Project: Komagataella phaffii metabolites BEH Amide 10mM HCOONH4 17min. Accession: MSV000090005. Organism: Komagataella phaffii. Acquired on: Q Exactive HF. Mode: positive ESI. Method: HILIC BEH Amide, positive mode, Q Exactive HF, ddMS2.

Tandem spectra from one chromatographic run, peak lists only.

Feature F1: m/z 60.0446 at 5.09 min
BEGIN PEAKS
[60.0446, 999]
[60.0810, 250]
[60.0639, 175]
END PEAKS

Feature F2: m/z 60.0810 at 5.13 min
BEGIN PEAKS
[60.0446, 999]
[60.0810, 287]
[60.0639, 165]
END PEAKS

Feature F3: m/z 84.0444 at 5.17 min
BEGIN PEAKS
[84.0445, 999]
[56.0497, 207]
END PEAKS

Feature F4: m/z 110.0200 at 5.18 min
BEGIN PEAKS
[83.0602, 999]
[69.0449, 759]
[93.0447, 699]
[66.0792, 607]
[98.9248, 559]
END PEAKS

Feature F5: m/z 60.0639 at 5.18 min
BEGIN PEAKS
[60.0446, 999]
[60.0810, 267]
[60.0639, 190]
END PEAKS

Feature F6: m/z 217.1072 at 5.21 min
BEGIN PEAKS
[217.1053, 999]
[155.0703, 522]
[173.0810, 424]
[111.0439, 280]
[89.0598, 96]
[199.0966, 71]
[129.0544, 65]
[109.8540, 56]
[105.9522, 49]
[173.8480, 49]
END PEAKS

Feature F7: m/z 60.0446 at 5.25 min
BEGIN PEAKS
[60.0446, 999]
[60.0810, 268]
[60.0639, 203]
END PEAKS

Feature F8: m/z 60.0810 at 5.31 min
BEGIN PEAKS
[60.0446, 999]
[60.0810, 253]
[60.0639, 196]
END PEAKS

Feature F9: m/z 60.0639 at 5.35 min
BEGIN PEAKS
[60.0446, 999]
[60.0810, 284]
[60.0639, 224]
END PEAKS

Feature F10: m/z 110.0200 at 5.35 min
BEGIN PEAKS
[71.5939, 999]
[100.6825, 883]
[105.5893, 860]
[71.5977, 773]
[50.6792, 761]
[103.2564, 749]
END PEAKS

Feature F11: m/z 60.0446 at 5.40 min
BEGIN PEAKS
[60.0446, 999]
[60.0810, 227]
[60.0639, 205]
END PEAKS

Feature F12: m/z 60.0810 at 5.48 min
BEGIN PEAKS
[60.0446, 999]
[60.0810, 221]
[60.0639, 209]
END PEAKS

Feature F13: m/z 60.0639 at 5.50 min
BEGIN PEAKS
[60.0446, 999]
[60.0639, 246]
[60.0810, 245]
END PEAKS

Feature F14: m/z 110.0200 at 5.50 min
BEGIN PEAKS
[93.0447, 999]
[83.0605, 901]
[69.0445, 857]
[80.9136, 793]
[53.8959, 668]
END PEAKS

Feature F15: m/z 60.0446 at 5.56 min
BEGIN PEAKS
[60.0446, 999]
[60.0639, 278]
[60.0810, 225]
END PEAKS

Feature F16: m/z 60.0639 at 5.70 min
BEGIN PEAKS
[60.0446, 999]
[60.0810, 229]
[60.0639, 223]
END PEAKS

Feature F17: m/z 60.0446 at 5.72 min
BEGIN PEAKS
[60.0446, 999]
[60.0639, 307]
[60.0810, 260]
END PEAKS

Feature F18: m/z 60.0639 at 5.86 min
BEGIN PEAKS
[60.0446, 999]
[60.0639, 346]
[60.0810, 203]
END PEAKS

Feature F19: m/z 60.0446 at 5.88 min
BEGIN PEAKS
[60.0446, 999]
[60.0639, 304]
[60.0810, 174]
END PEAKS

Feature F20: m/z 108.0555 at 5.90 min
BEGIN PEAKS
[108.0556, 999]
[81.0446, 132]
[101.0566, 41]
END PEAKS

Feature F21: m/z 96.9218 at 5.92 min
BEGIN PEAKS
[69.0448, 999]
[70.0400, 900]
[63.9290, 595]
[66.8902, 556]
END PEAKS

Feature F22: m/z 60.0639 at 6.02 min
BEGIN PEAKS
[60.0446, 999]
[60.0639, 459]
[60.0810, 172]
[60.0576, 129]
END PEAKS

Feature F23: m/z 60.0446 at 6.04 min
BEGIN PEAKS
[60.0446, 999]
[54.9973, 8]
END PEAKS

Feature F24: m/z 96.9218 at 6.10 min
BEGIN PEAKS
[69.0449, 999]
[70.0652, 791]
[56.0498, 697]
END PEAKS

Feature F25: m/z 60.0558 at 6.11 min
BEGIN PEAKS
[60.0446, 999]
[60.0639, 481]
[60.0557, 420]
[60.0575, 173]
[60.0810, 162]
END PEAKS

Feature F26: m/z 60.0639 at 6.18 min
BEGIN PEAKS
[60.0639, 999]
[51.9496, 21]
END PEAKS

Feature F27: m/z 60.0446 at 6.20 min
BEGIN PEAKS
[60.0446, 999]
[60.0639, 409]
[60.0558, 180]
[60.0810, 144]
[60.0575, 130]
END PEAKS

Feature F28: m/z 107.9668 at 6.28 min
BEGIN PEAKS
[81.0446, 999]
[93.0570, 435]
[68.9891, 340]
END PEAKS

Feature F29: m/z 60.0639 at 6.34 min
BEGIN PEAKS
[60.0639, 999]
[50.3651, 37]
[58.3820, 36]
END PEAKS

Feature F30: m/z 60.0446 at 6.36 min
BEGIN PEAKS
[60.0446, 999]
[52.0163, 11]
END PEAKS

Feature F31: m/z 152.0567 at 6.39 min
BEGIN PEAKS
[152.0567, 999]
[124.0758, 33]
[67.0257, 23]
END PEAKS

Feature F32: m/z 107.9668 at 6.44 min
BEGIN PEAKS
[81.0448, 999]
[93.0572, 725]
[105.8736, 471]
[98.9142, 423]
[100.8650, 405]
END PEAKS

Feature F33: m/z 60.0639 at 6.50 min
BEGIN PEAKS
[60.0639, 999]
[52.6738, 43]
[50.5155, 43]
[54.4342, 38]
END PEAKS

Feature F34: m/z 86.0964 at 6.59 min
BEGIN PEAKS
[86.0964, 999]
[71.0729, 109]
[69.0700, 101]
END PEAKS

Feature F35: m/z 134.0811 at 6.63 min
BEGIN PEAKS
[74.0599, 999]
[72.0443, 941]
[72.0807, 437]
[96.0109, 426]
[116.0706, 355]
[63.9311, 353]
[51.0178, 343]
[87.9800, 320]
[63.9511, 318]
[62.0454, 301]
END PEAKS

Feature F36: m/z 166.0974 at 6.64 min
BEGIN PEAKS
[166.0976, 999]
[124.0869, 607]
[120.0808, 336]
[125.0708, 140]
[107.0603, 126]
[118.0862, 117]
[81.0447, 49]
[110.0218, 37]
[149.0710, 32]
[62.9307, 31]
END PEAKS

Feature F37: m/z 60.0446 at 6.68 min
BEGIN PEAKS
[60.0446, 999]
[50.8877, 23]
END PEAKS

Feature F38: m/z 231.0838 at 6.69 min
BEGIN PEAKS
[231.0839, 999]
[72.0809, 135]
[149.0706, 92]
[226.8071, 59]
[81.0574, 58]
[190.0975, 57]
[53.0105, 55]
[117.0411, 51]
END PEAKS

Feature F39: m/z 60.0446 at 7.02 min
BEGIN PEAKS
[60.0446, 999]
[55.1627, 33]
[53.0543, 30]
END PEAKS

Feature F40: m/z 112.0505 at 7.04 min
BEGIN PEAKS
[112.0505, 999]
[95.0240, 233]
END PEAKS

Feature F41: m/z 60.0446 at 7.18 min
BEGIN PEAKS
[60.0446, 999]
[56.3578, 31]
[55.4023, 30]
END PEAKS

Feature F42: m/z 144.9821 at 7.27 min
BEGIN PEAKS
[121.9661, 999]
[62.9292, 210]
[144.9821, 54]
[100.1120, 36]
[58.0653, 27]
[100.0758, 26]
[104.9217, 26]
[68.9856, 24]
[126.9854, 23]
[103.9556, 22]
END PEAKS

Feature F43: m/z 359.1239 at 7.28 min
BEGIN PEAKS
[359.1243, 999]
[171.1379, 109]
[303.2216, 106]
[341.1132, 68]
[239.0999, 56]
[222.0738, 45]
[57.0701, 34]
[232.7628, 31]
[195.9686, 30]
[96.0321, 29]
END PEAKS

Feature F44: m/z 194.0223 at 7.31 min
BEGIN PEAKS
[135.0440, 999]
[58.0653, 335]
[194.0226, 263]
[59.0493, 35]
[170.0446, 27]
[63.9660, 24]
[94.0676, 23]
[105.0992, 23]
[129.8353, 22]
[112.0766, 21]
END PEAKS

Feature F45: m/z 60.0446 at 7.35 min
BEGIN PEAKS
[60.0446, 999]
[57.1748, 37]
[51.3081, 31]
END PEAKS

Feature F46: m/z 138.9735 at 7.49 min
BEGIN PEAKS
[138.9734, 999]
[121.0396, 151]
[90.9522, 103]
[95.0603, 59]
[56.0862, 50]
[54.8975, 48]
[64.0248, 47]
[116.8462, 45]
END PEAKS

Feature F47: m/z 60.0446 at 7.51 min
BEGIN PEAKS
[60.0446, 999]
[55.8643, 41]
[58.3346, 36]
END PEAKS

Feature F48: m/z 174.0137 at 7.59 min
BEGIN PEAKS
[174.0138, 999]
[88.0009, 59]
[58.0653, 58]
[166.1074, 55]
[117.0915, 54]
END PEAKS

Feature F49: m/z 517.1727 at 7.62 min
BEGIN PEAKS
[517.1726, 999]
[160.0346, 321]
[313.0744, 180]
[162.0502, 134]
[303.2151, 117]
[176.0294, 62]
[186.8253, 44]
[456.0871, 42]
[173.0116, 42]
END PEAKS

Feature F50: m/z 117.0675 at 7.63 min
BEGIN PEAKS
[71.0685, 999]
[70.0652, 271]
END PEAKS

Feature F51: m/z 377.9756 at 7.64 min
BEGIN PEAKS
[174.0138, 999]
[195.9958, 167]
[242.0010, 119]
[263.9831, 57]
[214.0060, 39]
[90.9767, 35]
[303.2265, 35]
[160.0347, 31]
[212.8225, 24]
END PEAKS

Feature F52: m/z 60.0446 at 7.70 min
BEGIN PEAKS
[60.0446, 999]
[55.6400, 29]
[55.5207, 27]
[56.9220, 26]
END PEAKS

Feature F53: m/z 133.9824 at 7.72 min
BEGIN PEAKS
[62.9818, 999]
[94.1942, 476]
[105.8291, 382]
[88.8017, 379]
[74.5500, 349]
[101.7444, 341]
[71.5616, 335]
[63.2300, 318]
[56.4706, 317]
[51.1628, 287]
END PEAKS

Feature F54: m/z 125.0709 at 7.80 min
BEGIN PEAKS
[125.0710, 999]
[84.0444, 694]
END PEAKS

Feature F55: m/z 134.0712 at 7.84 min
BEGIN PEAKS
[134.0714, 999]
[72.0808, 105]
[68.7503, 75]
[98.8418, 70]
[86.3254, 68]
[74.4363, 68]
[92.7852, 67]
[117.8007, 65]
[71.4033, 64]
[71.5765, 64]
END PEAKS

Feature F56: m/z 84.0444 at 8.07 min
BEGIN PEAKS
[84.0444, 999]
[56.0497, 177]
END PEAKS

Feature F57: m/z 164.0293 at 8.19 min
BEGIN PEAKS
[120.0032, 999]
[62.9819, 532]
[164.0294, 490]
[146.0811, 40]
END PEAKS

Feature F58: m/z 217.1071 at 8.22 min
BEGIN PEAKS
[217.1052, 999]
[155.0703, 648]
[173.0811, 582]
[111.0441, 409]
[80.9479, 175]
[129.0546, 115]
[101.0597, 97]
[83.0492, 93]
[89.0597, 89]
[158.0810, 54]
END PEAKS

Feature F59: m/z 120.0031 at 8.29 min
BEGIN PEAKS
[74.0600, 999]
[56.0497, 365]
[94.9222, 41]
[105.0928, 39]
END PEAKS

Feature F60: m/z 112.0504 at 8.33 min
BEGIN PEAKS
[112.0505, 999]
[95.0240, 180]
[63.0500, 88]
END PEAKS
